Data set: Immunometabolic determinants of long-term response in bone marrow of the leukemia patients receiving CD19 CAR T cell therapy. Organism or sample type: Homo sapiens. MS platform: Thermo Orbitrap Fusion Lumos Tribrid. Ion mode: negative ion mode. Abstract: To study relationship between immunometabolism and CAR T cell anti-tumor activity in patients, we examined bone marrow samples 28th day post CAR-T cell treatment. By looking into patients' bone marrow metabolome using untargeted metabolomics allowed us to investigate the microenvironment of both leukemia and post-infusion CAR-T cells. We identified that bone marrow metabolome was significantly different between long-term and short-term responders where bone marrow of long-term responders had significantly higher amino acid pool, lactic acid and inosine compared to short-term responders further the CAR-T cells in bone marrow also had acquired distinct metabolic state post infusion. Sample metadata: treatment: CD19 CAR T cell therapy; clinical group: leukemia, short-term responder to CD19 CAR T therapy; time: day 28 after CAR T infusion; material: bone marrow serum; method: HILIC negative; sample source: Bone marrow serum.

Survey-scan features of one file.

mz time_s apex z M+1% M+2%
184.0979 416 6.8e5 1 7 -
138.0131 416 2.1e5 - - -
238.9940 416 1.4e5 - - -
235.1214 416 8.1e4 - - -
181.0718 417 3.6e5 1 6 -
283.0798 417 1.4e5 1 19 -
221.0307 417 4.4e5 - - -
159.9653 417 1.0e5 - - -
328.9006 417 9.7e4 - - -
87.0200 418 6.5e5 - - -
160.0615 418 1.7e5 - - -
246.0208 419 6.6e5 1 7 8
328.1073 419 2.0e5 1 14 -
248.9953 419 1.1e5 - - -
221.9764 419 1.1e5 - - -
150.0396 419 1.0e5 - - -
230.0468 420 3.3e5 1 7 5
233.0213 420 8.5e4 - - -
155.0827 423 2.7e5 - - -
174.9540 423 8.9e4 - - -
116.9285 423 1.3e6 - - -
172.9579 423 6.4e5 - - -
196.9943 423 2.7e5 - - -
236.9528 424 2.2e5 - - -
232.9247 424 2.1e5 - - -
154.9474 424 1.6e5 - - -
174.9340 424 9.8e4 - - -
194.9059 424 3.1e5 - - -
245.0433 424 1.4e5 - - -
99.9257 424 9.1e4 - - -
250.9816 424 8.2e4 - - -
256.9610 424 7.6e4 - - -
146.9659 425 2.8e5 - - -
208.9346 425 2.0e5 - - -
116.0099 425 1.7e5 - - -
117.9286 425 1.7e5 1 9 -
210.9313 425 1.1e5 - - -
119.9469 425 8.1e4 - - -
114.9340 425 7.4e4 - - -
92.9280 425 7.2e4 - - -
129.0305 425 9.8e4 - - -
158.9391 426 1.0e6 - - -
199.0585 426 3.0e5 - - -
98.9719 426 2.5e5 - - -
96.9762 426 1.9e5 - - -
112.9890 426 1.6e5 - - -
160.0615 426 1.5e5 - - -
234.9758 426 1.4e5 - - -
159.9392 426 1.2e5 - - -
194.9886 426 7.0e4 - - -
217.0482 426 4.7e5 1 6 34
244.0674 426 8.3e4 - - -
337.1424 428 7.4e4 - - -
171.9469 428 7.4e4 - - -
133.0506 428 7.5e4 - - -
116.0353 429 7.5e5 1 4 -
74.0247 429 2.1e5 - - -
198.0384 429 1.2e5 - - -
296.0986 430 2.6e5 1 11 -
116.0099 431 5.4e5 1 4 -
115.0036 431 5.3e5 - - -
156.9972 431 9.7e4 - - -
217.0030 431 5.7e5 1 7 -
113.9889 431 1.4e5 - - -
226.0333 431 1.3e5 - - -
115.0259 431 8.5e4 - - -
126.0196 432 1.1e6 1 5 -
144.0302 432 1.0e6 1 6 -
116.0716 432 9.8e5 - - -
82.0298 432 2.1e5 - - -
114.0196 432 1.3e5 - - -
682.6972 432 1.1e5 2 57 -
157.0869 432 8.3e4 - - -
72.0201 432 7.0e4 - - -
341.9661 432 7.5e4 - - -
75.0087 433 7.5e5 - - -
152.9958 433 1.2e5 - - -
257.9836 433 1.1e5 - - -
129.0193 433 9.6e4 - - -
337.0545 433 8.7e4 - - -
145.0505 433 7.5e4 - - -
326.1458 434 7.3e5 1 14 -
228.0853 434 2.2e5 - - -
294.1126 434 2.1e5 2 40 -
285.9999 434 2.0e5 - - -
375.0700 434 1.5e5 - - -
254.9610 434 1.5e5 - - -
147.0662 434 1.4e5 - - -
367.1054 434 1.4e5 - - -
325.1844 434 1.4e5 - - -
320.9971 434 1.3e5 - - -
324.0938 434 1.1e5 - - -
401.0758 434 1.1e5 - - -
300.0573 434 1.0e5 - - -
253.0566 434 9.8e4 - - -
211.0586 434 9.2e4 - - -
432.9539 434 9.1e4 1 32 -
259.1367 434 9.1e4 - - -
213.1245 434 7.9e4 - - -
191.0198 434 7.6e4 - - -
293.0491 434 1.2e6 1 10 -
273.0745 434 1.0e6 1 7 -
293.1759 434 5.5e5 1 21 -
88.0040 434 3.1e5 - - -
255.0722 434 3.0e5 1 10 -
268.0674 434 2.6e5 - - -
155.0018 434 2.6e5 - - -
72.9930 434 2.5e5 - - -
348.0156 434 2.1e5 1 16 -
353.1025 434 2.1e5 1 19 -
94.9806 434 1.9e5 - - -
311.1688 434 1.9e5 1 16 -
170.0071 434 1.9e5 - - -
236.1054 434 1.5e5 - - -
142.0509 434 1.3e5 - - -
183.0159 434 1.2e5 - - -
154.0622 434 1.2e5 - - -
160.0615 434 1.1e5 - - -
282.1110 434 9.6e4 - - -
99.0451 434 9.5e4 - - -
299.0061 434 7.8e4 - - -
383.0654 434 7.5e4 - - -
167.9520 434 7.4e4 - - -
103.0037 435 5.1e5 - - -
299.0985 435 1.2e5 - - -
283.0673 435 1.0e5 - - -
267.0721 435 9.9e4 - - -
309.1710 435 7.9e4 - - -
359.1197 435 7.7e5 1 11 -
245.9837 435 2.0e5 - - -
345.0157 435 9.5e4 - - -
403.0005 435 9.0e4 - - -
128.0352 435 7.6e4 - - -
87.0087 436 1.3e6 1 4 2
85.0295 436 1.1e6 - - -
123.1157 436 9.4e5 - - -
119.0170 436 7.4e5 - - -
181.0717 436 7.1e5 1 6 -
149.0455 436 6.6e5 - - -
95.0138 436 5.2e5 1 6 -
125.0243 436 4.0e5 - - -
83.0138 436 2.4e5 - - -
303.1791 436 1.8e5 - - -
72.0172 436 1.3e5 - - -
125.1189 436 1.3e5 - - -
97.0293 436 1.2e5 - - -
71.0155 436 9.5e4 - - -
171.0663 436 9.4e4 - - -
180.0666 436 7.6e5 - - -
103.0401 436 5.9e5 - - -
187.0976 436 1.4e5 - - -
534.1376 437 1.3e6 1 19 -
127.0011 437 9.3e5 - - -
362.0812 437 5.0e5 - - -
444.0842 437 4.6e5 - - -
280.0777 437 4.5e5 - - -
262.0696 437 4.0e5 - - -
205.1187 437 2.6e5 - - -
526.0872 437 2.1e5 - - -
448.0576 437 8.6e4 - - -
616.1413 438 5.3e5 - - -
698.1441 438 2.7e5 - - -
202.0485 438 2.6e5 - - -
284.0518 438 1.7e5 - - -
366.0547 438 8.5e4 - - -
344.0728 438 7.7e4 - - -
96.0203 438 5.7e5 - - -
473.3311 438 1.2e5 - - -
321.0804 439 1.4e6 - - -
114.0560 439 6.9e5 - - -
156.0527 439 6.3e5 - - -
442.0688 439 2.8e5 - - -
140.9967 439 2.8e5 - - -
238.0559 439 2.0e5 - - -
320.0591 439 1.6e5 - - -
444.9854 439 1.4e5 - - -
235.0198 439 1.1e5 - - -
196.0591 439 6.7e5 - - -
261.0591 439 6.3e5 - - -
335.0336 439 6.0e5 - - -
141.2474 439 3.5e5 - - -
305.0551 439 2.7e5 - - -
417.0372 440 4.4e5 - - -
118.9696 440 2.5e5 - - -
116.9725 441 6.5e5 - - -
253.0306 441 5.0e5 - - -
157.0120 441 3.4e5 - - -
139.2352 441 2.6e5 - - -
499.0403 441 2.1e5 - - -
178.2964 441 1.3e6 - - -
537.0168 441 5.0e5 - - -
209.0043 441 4.9e5 - - -
70.3378 441 4.1e5 - - -
362.9821 441 3.6e5 - - -
142.8328 441 3.1e5 - - -
117.2596 441 2.2e5 - - -
280.9786 441 2.1e5 - - -
455.0140 442 9.1e5 - - -
139.0264 442 6.4e5 - - -
76.2571 442 4.5e5 - - -
96.7584 442 4.3e5 - - -
450.0232 442 3.4e5 - - -
319.0384 442 3.4e5 - - -
140.7862 442 3.3e5 - - -
70.3390 442 3.0e5 - - -
401.0414 442 2.6e5 - - -
117.2573 442 2.1e5 - - -
619.0215 442 2.1e5 - - -
140.7882 442 3.6e5 - - -
206.0104 443 8.1e5 - - -
76.2557 443 4.9e5 - - -
370.0168 443 4.7e5 - - -
155.0326 443 4.6e5 - - -
96.7564 443 4.0e5 - - -
82.0033 443 3.2e5 - - -
99.0063 443 1.7e5 - - -
322.0835 443 1.6e5 - - -
444.9865 443 1.2e5 - - -
238.0932 444 1.1e6 - - -
403.0835 445 3.9e5 - - -
153.0170 445 3.6e5 - - -
114.0561 445 1.6e5 - - -
283.0410 445 1.1e5 - - -
201.0380 445 3.1e5 - - -
185.0220 446 9.4e5 - - -
293.0490 446 2.9e5 - - -
267.0249 446 2.2e5 - - -
304.1855 446 1.2e5 - - -
452.1348 446 1.0e5 - - -
119.0170 446 8.2e5 - - -
146.0456 446 1.3e5 - - -
440.9980 446 9.7e4 - - -
221.0667 447 1.6e5 - - -
141.0104 447 1.1e6 - - -
101.0244 447 1.0e6 - - -
94.9806 447 1.7e5 - - -
121.0296 447 1.6e5 - - -
116.0717 448 5.6e5 1 6 -
308.0988 448 4.5e5 1 14 -
374.0447 448 3.5e5 - - -
456.0480 448 2.8e5 - - -
292.0416 448 2.5e5 - - -
276.9917 448 1.5e5 - - -
538.0509 448 1.3e5 - - -
302.6607 448 1.3e5 - - -
375.1791 448 8.6e4 - - -
620.0552 448 7.6e4 - - -
221.1547 449 1.7e5 - - -
235.1215 449 1.2e5 - - -
221.0307 449 1.1e6 - - -
103.0400 449 3.3e5 - - -
294.0510 449 1.1e5 - - -
554.0449 449 7.7e4 - - -
555.0515 450 1.9e5 - - -
390.0390 450 1.8e5 - - -
202.0414 450 1.4e5 - - -
272.0690 450 1.2e5 - - -
102.0276 450 1.4e6 - - -
117.0194 450 1.3e6 - - -
143.0261 450 8.3e5 1 8 -
391.0451 450 7.1e5 1 9 -
473.0481 450 4.2e5 1 20 -
260.0234 450 4.1e5 - - -
453.0761 450 3.3e5 - - -
119.0320 450 2.9e5 - - -
76.0483 450 1.3e5 - - -
282.0053 451 1.8e5 - - -
142.0255 451 7.4e4 - - -
196.0614 451 1.4e5 - - -
72.9931 451 9.6e4 - - -
221.1547 452 1.7e5 - - -
291.0075 452 1.7e5 - - -
358.9949 452 1.6e5 - - -
305.0391 452 1.5e5 - - -
201.0380 452 1.2e5 - - -
352.2130 452 9.6e4 1 24 -
633.0365 453 7.5e5 1 18 -
715.0395 453 2.5e5 - - -
276.9917 453 1.9e5 - - -
177.0405 453 1.7e5 - - -
373.0106 453 1.6e5 1 15 -
440.9981 453 1.2e5 - - -
455.0137 453 7.2e4 - - -
179.0382 454 5.9e5 1 8 -
94.9806 454 2.5e5 - - -
235.1214 454 1.6e5 - - -
362.9820 454 1.0e5 - - -
512.0719 454 7.8e4 - - -
102.0560 454 6.0e5 - - -
184.0591 454 4.9e5 - - -
89.0264 454 2.4e5 - - -
430.0687 454 1.4e5 - - -
348.0653 454 1.2e5 - - -
178.2959 454 9.4e4 - - -
266.0622 454 8.2e4 - - -
129.0557 455 1.8e5 - - -
112.9879 455 9.2e4 - - -
145.0505 456 6.9e4 - - -
203.0475 456 1.1e6 1 6 -
309.0420 456 9.9e5 - - -
389.0353 456 8.4e5 1 13 -
265.0780 456 7.4e5 - - -
287.0600 456 5.2e5 - - -
215.0327 456 4.6e5 1 8 31
391.0452 456 3.6e5 - - -
120.0382 456 3.5e5 - - -
143.0261 456 3.4e5 - - -
72.9930 456 1.9e5 - - -
473.0484 456 1.9e5 - - -
555.0515 456 1.1e5 - - -
472.0421 456 7.3e4 - - -
73.0294 457 8.7e5 1 4 -
221.0044 457 5.5e5 - - -
199.0224 457 1.8e5 - - -
99.0087 457 1.2e5 - - -
105.0193 457 1.2e5 - - -
139.0015 457 7.3e4 - - -
87.0088 457 4.9e5 - - -
303.0076 457 4.3e5 1 11 9
101.0244 457 3.9e5 - - -
119.0349 457 3.7e5 - - -
385.0108 457 2.2e5 - - -
467.0136 457 1.3e5 - - -
187.0724 457 8.4e4 - - -
549.0172 457 7.1e4 - - -
94.9806 458 2.4e5 - - -
219.0151 458 7.6e4 - - -
194.9886 458 1.1e6 - - -
87.0088 458 4.7e5 - - -
127.0013 458 4.0e5 - - -
222.0302 458 1.6e5 - - -
715.0397 458 7.7e4 - - -
141.0233 459 6.2e5 - - -
323.0445 459 2.9e5 - - -
143.9913 459 2.6e5 - - -
280.9974 459 1.7e5 - - -
201.0201 459 1.3e5 - - -
303.0338 459 1.2e5 - - -
371.0449 459 8.3e4 - - -
101.0020 459 8.2e4 - - -
440.9983 459 7.7e4 - - -
154.9962 459 7.3e4 - - -
444.9851 459 7.0e4 - - -
141.0132 460 4.2e5 - - -
129.0193 460 1.5e5 - - -
199.9693 461 8.2e5 1 3 9
221.9512 461 3.8e5 - - -
303.9544 461 3.2e5 - - -
261.0285 461 3.2e5 - - -
385.9576 461 1.8e5 - - -
467.9610 461 1.1e5 - - -
145.0505 461 1.5e5 - - -
249.0356 461 8.2e4 - - -
167.0327 461 7.6e4 - - -
139.1108 462 8.3e4 - - -
111.0200 464 1.1e6 1 4 -
115.0513 464 1.2e5 - - -
197.0544 464 1.2e5 - - -
243.0622 464 8.5e4 - - -
369.0554 464 7.1e4 - - -
362.9819 464 1.1e5 - - -
280.9786 464 7.8e4 - - -
283.0798 465 1.9e5 - - -
124.1221 466 1.3e6 - - -
158.9391 467 1.7e5 - - -
248.9604 467 1.7e5 - - -
201.1244 467 7.5e4 - - -
213.0171 469 1.1e5 - - -
156.9909 470 1.0e5 - - -
124.1221 471 1.2e6 - - -
73.0296 471 5.9e5 - - -
116.9724 471 2.4e5 - - -
197.9632 472 1.5e5 - - -
440.9494 472 1.4e5 - - -
234.0231 472 9.2e4 - - -
231.0486 473 2.3e5 1 8 -
146.9659 473 3.8e5 - - -
358.9463 474 1.8e5 1 13 15
276.9429 474 1.1e5 - - -
522.9526 474 7.9e4 - - -
254.9611 474 2.3e5 - - -
256.9610 474 2.3e5 - - -
292.8915 474 1.4e5 - - -
314.9280 474 1.3e5 - - -
196.0728 475 2.3e5 1 11 -
250.9816 475 1.2e5 - - -
174.0020 475 7.5e4 - - -
149.0455 477 5.8e5 1 6 -
131.0350 477 3.0e5 - - -
132.0666 477 1.3e5 - - -
466.1288 477 9.4e4 - - -
376.0603 477 8.0e4 - - -
269.0878 477 7.2e4 - - -
212.0540 478 7.7e5 1 8 -
187.1088 478 2.9e5 1 11 -
173.0091 478 2.6e5 - - -
129.0193 478 1.9e5 - - -
294.0572 478 8.3e4 - - -
146.0822 478 1.3e6 1 7 -
302.1222 478 1.9e5 1 14 -
